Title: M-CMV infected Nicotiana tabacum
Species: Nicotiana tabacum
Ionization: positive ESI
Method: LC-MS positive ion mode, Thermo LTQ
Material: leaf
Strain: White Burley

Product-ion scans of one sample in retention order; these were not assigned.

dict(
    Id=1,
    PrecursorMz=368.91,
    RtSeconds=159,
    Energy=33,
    mz_values=[109.88, 167.15, 185.11],
    intensity_values=[5, 1, 100]
)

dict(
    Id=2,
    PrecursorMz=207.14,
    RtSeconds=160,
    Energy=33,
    mz_values=[142.98, 145.02, 149.18, 151.14, 170.98, 173.86, 175.07, 187.89, 189.08, 198.03],
    intensity_values=[15, 15, 36, 21, 18, 15, 15, 55, 100, 65]
)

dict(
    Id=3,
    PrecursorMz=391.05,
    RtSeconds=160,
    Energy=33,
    mz_values=[206.18, 207.06],
    intensity_values=[7, 100]
)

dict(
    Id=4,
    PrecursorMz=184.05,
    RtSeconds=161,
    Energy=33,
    mz_values=[108.95, 109.92, 138.96, 155.99, 157.01, 166.06, 167.06],
    intensity_values=[22, 100, 2, 1, 3, 11, 36]
)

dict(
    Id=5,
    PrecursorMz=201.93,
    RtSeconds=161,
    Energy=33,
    mz_values=[144.95, 155.05, 156.03, 159.10, 166.04, 167.15, 168.98, 182.97, 183.93, 185.09],
    intensity_values=[13, 13, 15, 8, 11, 8, 27, 63, 100, 96]
)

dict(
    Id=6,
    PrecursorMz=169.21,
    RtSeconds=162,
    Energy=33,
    mz_values=[123.08, 136.99, 139.10, 140.09, 141.10, 150.14, 151.04, 152.07],
    intensity_values=[1, 1, 1, 1, 11, 30, 100, 6]
)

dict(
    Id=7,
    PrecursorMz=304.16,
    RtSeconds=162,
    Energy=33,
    mz_values=[111.01, 199.08, 271.12, 272.13, 286.27, 286.98, 288.27],
    intensity_values=[2, 19, 3, 2, 33, 100, 4]
)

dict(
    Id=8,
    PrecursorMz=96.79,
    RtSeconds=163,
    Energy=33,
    mz_values=[95.86, 96.80],
    intensity_values=[75, 100]
)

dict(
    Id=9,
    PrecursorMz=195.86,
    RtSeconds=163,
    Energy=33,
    mz_values=[163.17, 163.93, 177.06, 178.08, 179.10, 181.33, 181.98],
    intensity_values=[15, 100, 5, 4, 2, 2, 3]
)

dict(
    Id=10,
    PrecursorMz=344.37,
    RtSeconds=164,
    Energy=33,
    mz_values=[327.28],
    intensity_values=[100]
)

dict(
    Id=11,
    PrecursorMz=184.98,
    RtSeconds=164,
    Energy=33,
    mz_values=[109.04, 109.99, 138.94, 149.13, 151.93, 153.06, 157.12, 166.12, 166.95, 167.98],
    intensity_values=[8, 100, 7, 5, 4, 5, 10, 23, 77, 11]
)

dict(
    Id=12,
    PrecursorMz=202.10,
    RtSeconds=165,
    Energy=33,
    mz_values=[154.05, 155.16, 155.96, 156.92, 183.87, 184.84],
    intensity_values=[5, 33, 100, 2, 4, 10]
)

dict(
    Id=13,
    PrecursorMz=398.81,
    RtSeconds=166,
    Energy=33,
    mz_values=[154.04, 182.93, 200.07],
    intensity_values=[16, 1, 100]
)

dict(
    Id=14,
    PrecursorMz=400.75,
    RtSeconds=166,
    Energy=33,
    mz_values=[153.90, 154.97, 182.92, 200.03, 200.96, 202.05, 286.29, 288.53, 381.59],
    intensity_values=[12, 7, 1, 97, 100, 4, 1, 2, 2]
)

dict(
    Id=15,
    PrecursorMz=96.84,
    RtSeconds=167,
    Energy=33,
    mz_values=[96.08, 96.92],
    intensity_values=[17, 100]
)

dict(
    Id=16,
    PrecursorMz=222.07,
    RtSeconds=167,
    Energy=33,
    mz_values=[84.00, 163.11, 165.21, 175.19, 178.09, 193.20, 203.24, 204.20, 205.24, 207.20],
    intensity_values=[10, 6, 9, 8, 8, 5, 24, 100, 18, 8]
)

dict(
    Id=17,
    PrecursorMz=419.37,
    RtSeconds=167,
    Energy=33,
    mz_values=[229.01, 317.27, 318.33],
    intensity_values=[1, 100, 10]
)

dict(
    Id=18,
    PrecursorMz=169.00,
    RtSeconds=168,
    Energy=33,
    mz_values=[121.95, 123.05, 136.01, 136.90, 140.01, 141.10, 150.05, 151.07, 151.96],
    intensity_values=[2, 3, 1, 4, 3, 27, 45, 100, 62]
)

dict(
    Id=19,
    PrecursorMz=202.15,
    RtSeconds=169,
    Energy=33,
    mz_values=[154.00, 154.98, 155.93, 156.95, 166.16, 168.93, 182.91, 183.93, 184.93],
    intensity_values=[4, 29, 100, 3, 1, 1, 2, 8, 15]
)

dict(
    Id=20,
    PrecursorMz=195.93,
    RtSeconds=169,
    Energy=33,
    mz_values=[163.21, 163.91, 166.96, 177.07, 177.94, 178.85, 181.67],
    intensity_values=[22, 100, 1, 6, 6, 3, 7]
)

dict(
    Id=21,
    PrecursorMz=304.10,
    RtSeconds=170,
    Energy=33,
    mz_values=[111.05, 199.03, 201.95, 244.17, 258.25, 271.12, 272.04, 285.37, 286.39, 287.01],
    intensity_values=[2, 24, 2, 1, 1, 2, 2, 5, 38, 100]
)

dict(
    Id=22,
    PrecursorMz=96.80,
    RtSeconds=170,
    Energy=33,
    mz_values=[95.88, 96.78],
    intensity_values=[78, 100]
)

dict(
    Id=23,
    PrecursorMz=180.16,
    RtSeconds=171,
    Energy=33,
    mz_values=[131.89, 132.98, 133.96, 135.04, 148.07, 151.07, 152.05, 161.03, 162.08, 163.05],
    intensity_values=[13, 71, 80, 15, 4, 6, 3, 8, 13, 100]
)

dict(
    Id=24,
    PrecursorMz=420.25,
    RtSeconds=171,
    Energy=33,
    mz_values=[144.98, 163.03, 205.22, 217.16, 241.18, 252.81, 258.88, 270.95, 277.05, 294.97],
    intensity_values=[11, 8, 12, 10, 10, 15, 49, 25, 16, 100]
)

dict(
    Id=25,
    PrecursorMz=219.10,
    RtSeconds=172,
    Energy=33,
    mz_values=[71.87, 131.01, 182.95, 202.14, 203.24],
    intensity_values=[1, 1, 1, 100, 2]
)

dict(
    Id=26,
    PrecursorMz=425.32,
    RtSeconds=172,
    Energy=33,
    mz_values=[245.18, 275.06, 293.25, 294.31, 317.27, 333.27, 393.30, 406.22, 407.15],
    intensity_values=[1, 4, 100, 13, 4, 2, 1, 1, 1]
)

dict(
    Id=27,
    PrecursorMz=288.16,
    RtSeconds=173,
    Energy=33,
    mz_values=[160.82, 171.02, 179.97, 199.14, 217.01, 235.03, 251.83, 252.93, 269.34, 270.84],
    intensity_values=[7, 2, 6, 1, 9, 15, 4, 76, 2, 100]
)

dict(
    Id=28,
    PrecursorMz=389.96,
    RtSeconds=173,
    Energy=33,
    mz_values=[179.02, 197.11, 240.11, 327.34, 355.05, 371.39, 372.38, 373.20],
    intensity_values=[1, 10, 6, 2, 42, 70, 100, 54]
)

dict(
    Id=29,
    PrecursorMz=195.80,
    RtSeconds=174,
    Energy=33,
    mz_values=[133.00, 162.89, 163.80, 166.96, 177.14, 178.08, 179.09, 181.88],
    intensity_values=[1, 13, 100, 1, 7, 5, 3, 5]
)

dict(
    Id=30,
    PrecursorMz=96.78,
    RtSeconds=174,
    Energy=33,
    mz_values=[68.69, 96.87],
    intensity_values=[1, 100]
)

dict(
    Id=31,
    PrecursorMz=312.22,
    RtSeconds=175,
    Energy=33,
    mz_values=[144.93, 163.00, 259.09, 280.10, 293.18, 294.36, 294.99],
    intensity_values=[2, 9, 2, 2, 2, 12, 100]
)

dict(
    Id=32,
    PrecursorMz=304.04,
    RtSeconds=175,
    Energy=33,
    mz_values=[111.10, 198.53, 199.14, 271.08, 272.09, 285.35, 286.32, 286.94],
    intensity_values=[3, 3, 17, 1, 2, 6, 16, 100]
)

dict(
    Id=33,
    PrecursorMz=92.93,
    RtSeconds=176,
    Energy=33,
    mz_values=[56.95, 60.90, 74.87, 92.97],
    intensity_values=[2, 18, 5, 100]
)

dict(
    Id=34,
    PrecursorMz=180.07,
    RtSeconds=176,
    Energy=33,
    mz_values=[132.17, 133.01, 134.05, 135.08, 148.04, 150.92, 151.92, 160.82, 162.07, 163.03],
    intensity_values=[18, 49, 50, 10, 4, 5, 3, 10, 10, 100]
)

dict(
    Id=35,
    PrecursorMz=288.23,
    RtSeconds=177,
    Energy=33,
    mz_values=[83.90, 135.01, 199.10, 223.03, 224.89, 253.03, 256.21, 269.28, 270.17, 271.22],
    intensity_values=[100, 8, 20, 6, 10, 5, 95, 21, 84, 21]
)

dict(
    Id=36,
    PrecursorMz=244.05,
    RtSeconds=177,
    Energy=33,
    mz_values=[198.04, 199.04, 226.86],
    intensity_values=[100, 4, 11]
)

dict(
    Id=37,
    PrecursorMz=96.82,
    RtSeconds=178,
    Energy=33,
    mz_values=[68.98, 75.01, 96.84],
    intensity_values=[1, 1, 100]
)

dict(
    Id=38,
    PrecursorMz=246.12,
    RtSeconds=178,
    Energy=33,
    mz_values=[198.11, 199.08, 200.05, 201.05, 228.06, 228.97, 230.12],
    intensity_values=[2, 10, 100, 8, 2, 11, 1]
)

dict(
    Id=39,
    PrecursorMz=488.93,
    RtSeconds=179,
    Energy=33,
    mz_values=[197.94, 198.98, 200.02, 227.07, 243.99, 245.02, 245.99],
    intensity_values=[18, 2, 17, 2, 100, 16, 82]
)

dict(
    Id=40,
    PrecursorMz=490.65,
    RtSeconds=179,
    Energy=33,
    mz_values=[163.15, 198.16, 199.27, 200.02, 201.15, 244.03, 244.92, 245.95, 247.09, 473.43],
    intensity_values=[2, 14, 4, 14, 2, 100, 17, 97, 19, 1]
)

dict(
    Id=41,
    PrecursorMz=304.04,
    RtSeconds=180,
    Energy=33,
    mz_values=[110.97, 199.10, 228.25, 243.95, 267.24, 268.24, 272.19, 285.22, 286.24, 286.85],
    intensity_values=[2, 23, 3, 6, 4, 1, 7, 7, 15, 100]
)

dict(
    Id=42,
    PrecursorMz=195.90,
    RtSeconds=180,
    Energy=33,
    mz_values=[163.18, 163.97, 177.11, 178.07, 179.02, 181.77],
    intensity_values=[20, 100, 8, 8, 3, 5]
)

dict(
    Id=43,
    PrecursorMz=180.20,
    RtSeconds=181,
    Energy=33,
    mz_values=[132.09, 132.99, 133.91, 135.04, 147.98, 151.09, 152.05, 160.88, 162.25, 163.06],
    intensity_values=[11, 71, 82, 15, 4, 5, 5, 7, 16, 100]
)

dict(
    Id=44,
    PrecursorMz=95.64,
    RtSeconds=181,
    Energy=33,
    mz_values=[94.81, 95.87],
    intensity_values=[68, 100]
)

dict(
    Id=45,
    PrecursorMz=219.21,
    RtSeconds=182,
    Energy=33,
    mz_values=[144.79, 177.23, 182.94, 185.91, 187.00, 200.29, 201.06, 202.10, 203.21, 204.22],
    intensity_values=[7, 7, 31, 16, 21, 38, 100, 54, 56, 11]
)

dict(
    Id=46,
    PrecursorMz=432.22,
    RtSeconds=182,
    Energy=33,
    mz_values=[162.16, 198.12, 216.07, 234.04, 252.04, 270.02, 396.19, 414.80, 415.41],
    intensity_values=[1, 3, 6, 38, 35, 32, 3, 19, 100]
)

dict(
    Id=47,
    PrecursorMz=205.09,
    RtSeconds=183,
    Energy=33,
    mz_values=[148.98, 159.05, 168.94, 170.03, 171.92, 174.04, 177.07, 186.06, 187.06, 188.14],
    intensity_values=[11, 2, 9, 27, 2, 2, 2, 56, 100, 8]
)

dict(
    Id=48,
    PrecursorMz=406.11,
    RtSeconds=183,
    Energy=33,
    mz_values=[151.10, 167.10, 191.12, 209.15, 227.07, 244.08, 343.18, 374.20, 375.30, 389.11],
    intensity_values=[5, 4, 3, 100, 36, 3, 3, 27, 4, 5]
)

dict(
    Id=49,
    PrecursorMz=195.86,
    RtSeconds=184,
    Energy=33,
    mz_values=[149.11, 149.97, 163.23, 163.93, 167.17, 177.07, 177.95, 178.98, 181.61],
    intensity_values=[1, 2, 23, 100, 1, 8, 18, 3, 7]
)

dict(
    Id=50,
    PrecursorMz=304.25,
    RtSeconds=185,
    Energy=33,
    mz_values=[111.03, 199.12, 285.07, 286.79],
    intensity_values=[2, 16, 1, 100]
)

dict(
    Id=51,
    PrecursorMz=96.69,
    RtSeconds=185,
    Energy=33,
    mz_values=[54.98, 68.94, 96.93],
    intensity_values=[1, 1, 100]
)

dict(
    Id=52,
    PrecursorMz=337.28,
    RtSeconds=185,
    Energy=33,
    mz_values=[174.97, 185.00, 186.09, 301.32, 305.15, 306.21, 318.30, 319.28, 320.22, 322.73],
    intensity_values=[22, 100, 6, 7, 20, 3, 4, 7, 4, 4]
)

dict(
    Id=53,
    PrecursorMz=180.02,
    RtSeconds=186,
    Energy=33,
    mz_values=[132.05, 133.06, 134.11, 135.05, 147.93, 150.88, 161.10, 162.09, 163.06, 180.16],
    intensity_values=[14, 55, 39, 9, 6, 6, 9, 13, 100, 3]
)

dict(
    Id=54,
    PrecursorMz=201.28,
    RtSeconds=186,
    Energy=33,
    mz_values=[71.90, 153.96, 156.10, 168.97, 182.96, 184.12, 185.13],
    intensity_values=[2, 5, 1, 2, 8, 100, 3]
)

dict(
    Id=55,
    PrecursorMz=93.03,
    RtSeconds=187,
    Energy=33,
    mz_values=[56.88, 60.88, 92.92],
    intensity_values=[1, 27, 100]
)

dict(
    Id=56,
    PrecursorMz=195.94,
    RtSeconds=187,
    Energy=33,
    mz_values=[149.03, 163.16, 164.01, 177.03, 178.06, 179.04, 181.84],
    intensity_values=[3, 14, 100, 5, 5, 3, 5]
)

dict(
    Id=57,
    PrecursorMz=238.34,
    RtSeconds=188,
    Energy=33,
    mz_values=[95.89, 97.03, 107.98, 109.99, 111.07, 192.20, 202.07, 203.09, 220.23, 221.17],
    intensity_values=[37, 2, 4, 37, 3, 6, 6, 4, 100, 17]
)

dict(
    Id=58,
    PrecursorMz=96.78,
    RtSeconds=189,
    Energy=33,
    mz_values=[68.99, 96.93],
    intensity_values=[1, 100]
)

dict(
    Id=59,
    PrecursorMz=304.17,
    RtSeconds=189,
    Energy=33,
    mz_values=[111.10, 198.58, 199.19, 285.24, 286.20, 286.87],
    intensity_values=[2, 1, 17, 2, 11, 100]
)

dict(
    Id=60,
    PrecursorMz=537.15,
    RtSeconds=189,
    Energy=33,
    mz_values=[281.03, 298.73, 301.22, 343.20, 357.25, 375.08, 503.09, 505.28, 519.14, 520.15],
    intensity_values=[5, 3, 3, 32, 21, 48, 3, 3, 100, 3]
)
